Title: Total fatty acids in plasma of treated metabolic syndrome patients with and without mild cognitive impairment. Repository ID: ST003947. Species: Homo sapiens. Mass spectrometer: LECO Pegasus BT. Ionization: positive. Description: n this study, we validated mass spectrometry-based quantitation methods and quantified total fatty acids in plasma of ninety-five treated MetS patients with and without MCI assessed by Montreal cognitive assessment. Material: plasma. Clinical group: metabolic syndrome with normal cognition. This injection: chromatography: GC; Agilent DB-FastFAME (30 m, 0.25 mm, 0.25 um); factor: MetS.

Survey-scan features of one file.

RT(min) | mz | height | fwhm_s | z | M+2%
9.28 | 74.015 | 1.0e2 | 273 | - | -
